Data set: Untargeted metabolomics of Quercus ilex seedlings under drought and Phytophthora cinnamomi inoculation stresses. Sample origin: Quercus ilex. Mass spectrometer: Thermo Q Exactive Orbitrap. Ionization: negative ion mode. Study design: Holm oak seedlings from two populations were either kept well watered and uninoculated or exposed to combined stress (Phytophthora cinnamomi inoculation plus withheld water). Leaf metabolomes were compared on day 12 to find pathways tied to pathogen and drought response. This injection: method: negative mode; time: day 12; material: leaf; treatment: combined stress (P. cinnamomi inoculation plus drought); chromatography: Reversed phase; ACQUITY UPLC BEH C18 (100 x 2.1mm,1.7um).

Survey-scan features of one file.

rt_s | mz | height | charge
2 | 100.9335 | 3.1e6 | -
2 | 89.0243 | 1.1e6 | -
2 | 112.9813 | 1.9e6 | -
3 | 112.9817 | 2.4e6 | -
3 | 196.8947 | 2.4e6 | -
4 | 309.8793 | 1.4e6 | -
4 | 98.9737 | 7.9e5 | -
4 | 241.8920 | 7.1e6 | -
4 | 113.9887 | 6.9e6 | -
4 | 207.9311 | 6.1e6 | -
4 | 198.9363 | 3.5e6 | -
5 | 112.9817 | 2.3e6 | -
5 | 98.9737 | 7.7e5 | -
5 | 153.0192 | 2.6e6 | 1
6 | 113.9887 | 6.5e6 | -
6 | 89.0244 | 1.1e6 | -
7 | 98.9738 | 8.2e5 | -
7 | 78.9590 | 7.0e6 | -
8 | 113.9887 | 6.1e6 | -
10 | 100.9335 | 2.8e6 | -
10 | 112.9822 | 2.7e6 | -
10 | 336.8870 | 7.7e5 | -
11 | 112.9816 | 2.5e6 | -
12 | 91.0036 | 6.9e6 | -
12 | 153.0192 | 2.2e6 | -
12 | 89.0244 | 1.1e6 | -
12 | 248.9602 | 8.5e5 | -
13 | 154.9282 | 1.0e6 | -
13 | 98.9738 | 8.2e5 | -
15 | 78.9590 | 6.5e6 | -
15 | 100.9335 | 3.0e6 | -
15 | 112.9818 | 2.7e6 | -
15 | 89.0244 | 1.1e6 | -
15 | 112.9819 | 2.4e6 | -
16 | 100.9335 | 2.8e6 | -
20 | 113.9888 | 6.8e6 | -
20 | 78.9590 | 6.6e6 | -
20 | 100.9335 | 2.7e6 | -
20 | 112.9817 | 2.4e6 | -
21 | 78.9590 | 5.9e6 | -
21 | 112.9823 | 2.6e6 | -
22 | 231.9315 | 1.4e6 | -
22 | 190.9284 | 1.1e6 | -
22 | 237.8975 | 1.1e6 | -
23 | 262.9213 | 2.3e6 | -
23 | 212.9387 | 1.8e6 | -
23 | 184.9436 | 1.4e6 | -
23 | 256.9551 | 1.1e6 | -
23 | 164.9443 | 4.4e6 | -
23 | 275.9059 | 2.3e6 | 1
23 | 192.9393 | 2.1e6 | -
23 | 148.9496 | 1.8e6 | -
23 | 226.9275 | 1.4e6 | -
23 | 232.9317 | 1.0e6 | -
23 | 132.9808 | 9.3e5 | -
23 | 278.9247 | 6.2e6 | 1
23 | 392.9052 | 2.2e6 | 1
23 | 322.9412 | 1.6e6 | -
23 | 292.9582 | 1.3e6 | 1
23 | 294.9023 | 1.1e6 | 1
23 | 264.9633 | 1.1e6 | -
23 | 324.9301 | 9.7e5 | -
23 | 389.8865 | 9.6e5 | 1
23 | 506.8851 | 9.3e5 | -
23 | 408.8829 | 8.3e5 | -
23 | 262.9301 | 2.7e6 | 1
24 | 114.9884 | 6.8e6 | 1
24 | 332.9382 | 9.3e5 | 1
24 | 614.9001 | 1.5e6 | -
24 | 616.8989 | 1.2e6 | 1
24 | 531.8725 | 8.5e5 | -
24 | 502.9177 | 6.9e6 | 1
24 | 501.9210 | 6.6e6 | -
24 | 472.9247 | 5.6e6 | -
24 | 276.9538 | 5.2e6 | 1
24 | 473.9258 | 3.2e6 | -
24 | 417.8922 | 3.0e6 | -
24 | 418.8943 | 2.9e6 | -
24 | 102.9887 | 2.2e6 | -
24 | 532.8745 | 2.2e6 | 1
24 | 586.9052 | 1.9e6 | -
24 | 588.9038 | 1.8e6 | 1
24 | 587.9061 | 1.6e6 | -
24 | 602.8825 | 1.3e6 | -
24 | 730.8799 | 1.2e6 | 1
24 | 488.9026 | 1.2e6 | -
24 | 146.9611 | 1.2e6 | -
24 | 615.9008 | 1.1e6 | -
24 | 604.8813 | 1.1e6 | -
24 | 603.8834 | 1.0e6 | -
24 | 312.9032 | 1.0e6 | -
24 | 746.8566 | 9.2e5 | 1
24 | 729.8813 | 8.7e5 | 2
24 | 70.9988 | 8.7e5 | -
24 | 406.9096 | 8.1e5 | -
24 | 426.9188 | 8.0e5 | -
25 | 474.9228 | 3.5e6 | 1
25 | 131.9844 | 2.4e6 | 1
25 | 358.9444 | 1.7e6 | -
25 | 145.9417 | 1.3e6 | -
25 | 630.8775 | 9.3e5 | -
25 | 419.8895 | 9.2e5 | -
25 | 433.8696 | 7.8e5 | -
25 | 189.9315 | 2.8e6 | -
25 | 312.9514 | 1.1e6 | -
25 | 152.9785 | 6.5e6 | -
25 | 150.9828 | 4.7e6 | -
25 | 356.9209 | 4.2e6 | -
25 | 470.9023 | 3.7e6 | -
25 | 454.9268 | 2.4e6 | -
25 | 408.9337 | 2.2e6 | -
25 | 132.9234 | 2.1e6 | -
25 | 426.9317 | 1.5e6 | -
25 | 456.9241 | 1.2e6 | -
25 | 162.9829 | 1.2e6 | -
25 | 134.9879 | 9.4e5 | -
26 | 362.9408 | 2.8e6 | -
26 | 210.9922 | 1.9e6 | -
26 | 576.8567 | 1.7e6 | -
26 | 258.9173 | 1.4e6 | -
26 | 446.9022 | 1.1e6 | -
26 | 176.9622 | 9.0e5 | -
26 | 478.8503 | 3.2e6 | 1
26 | 328.8987 | 2.6e6 | -
26 | 562.8115 | 2.0e6 | -
26 | 546.8376 | 1.8e6 | 1
26 | 494.8247 | 1.7e6 | -
26 | 646.7731 | 1.4e6 | -
26 | 630.7991 | 1.4e6 | -
26 | 614.8250 | 1.1e6 | -
26 | 714.7604 | 9.4e5 | -
26 | 578.7860 | 8.9e5 | -
26 | 564.8093 | 8.1e5 | -
26 | 204.9569 | 7.9e5 | -
26 | 516.8182 | 7.1e6 | -
26 | 532.7922 | 6.4e6 | -
26 | 332.9218 | 5.3e6 | -
26 | 416.8832 | 4.4e6 | -
26 | 600.7798 | 4.4e6 | -
26 | 382.8414 | 3.3e6 | -
26 | 616.7536 | 3.2e6 | -
26 | 450.8290 | 3.0e6 | -
26 | 584.8058 | 3.0e6 | 1
26 | 668.7673 | 2.5e6 | -
26 | 684.7408 | 2.5e6 | -
26 | 548.7662 | 2.4e6 | -
26 | 518.8164 | 2.1e6 | -
26 | 434.8549 | 2.0e6 | -
26 | 602.7781 | 1.7e6 | -
26 | 484.8707 | 1.7e6 | -
26 | 400.9091 | 1.2e6 | -
26 | 316.9477 | 1.1e6 | -
26 | 550.7645 | 1.0e6 | -
26 | 154.9741 | 8.7e5 | -
27 | 248.9604 | 5.3e6 | -
27 | 464.8049 | 4.6e6 | -
27 | 500.8448 | 4.3e6 | -
27 | 534.7904 | 2.1e6 | -
27 | 466.8028 | 1.6e6 | -
27 | 568.8318 | 1.4e6 | -
27 | 652.7934 | 1.2e6 | -
27 | 502.8431 | 1.1e6 | -
27 | 173.1042 | 1.8e6 | -
27 | 180.9309 | 6.7e6 | -
27 | 248.9184 | 2.0e6 | -
27 | 154.0622 | 1.4e6 | -
27 | 286.8741 | 1.4e6 | -
27 | 232.9442 | 9.0e5 | -
28 | 78.9589 | 4.8e6 | -
28 | 102.9568 | 4.8e6 | -
28 | 311.1095 | 4.3e6 | -
28 | 118.9306 | 4.0e6 | -
28 | 118.0509 | 1.6e6 | -
28 | 114.0196 | 1.6e6 | -
28 | 229.0231 | 1.1e6 | -
28 | 300.8798 | 8.2e5 | -
28 | 170.9020 | 7.3e6 | -
28 | 110.8989 | 6.3e6 | -
28 | 116.9284 | 5.9e6 | -
28 | 132.9462 | 4.3e6 | -
28 | 232.9020 | 4.2e6 | -
28 | 164.8359 | 3.5e6 | -
28 | 176.9357 | 3.5e6 | -
28 | 180.9215 | 3.5e6 | -
28 | 325.1249 | 3.2e6 | -
28 | 94.9250 | 3.1e6 | -
28 | 216.9282 | 2.8e6 | -
28 | 156.9252 | 2.5e6 | -
28 | 172.8990 | 2.4e6 | -
28 | 143.0345 | 2.1e6 | -
28 | 220.0822 | 2.1e6 | -
28 | 232.9883 | 1.6e6 | -
28 | 88.0403 | 1.5e6 | -
28 | 346.8787 | 1.4e6 | -
28 | 142.9749 | 1.4e6 | -
28 | 147.0285 | 1.2e6 | -
28 | 305.0642 | 5.6e6 | -
28 | 261.0378 | 4.6e6 | -
28 | 103.0036 | 3.4e6 | -
28 | 80.9748 | 3.2e6 | -
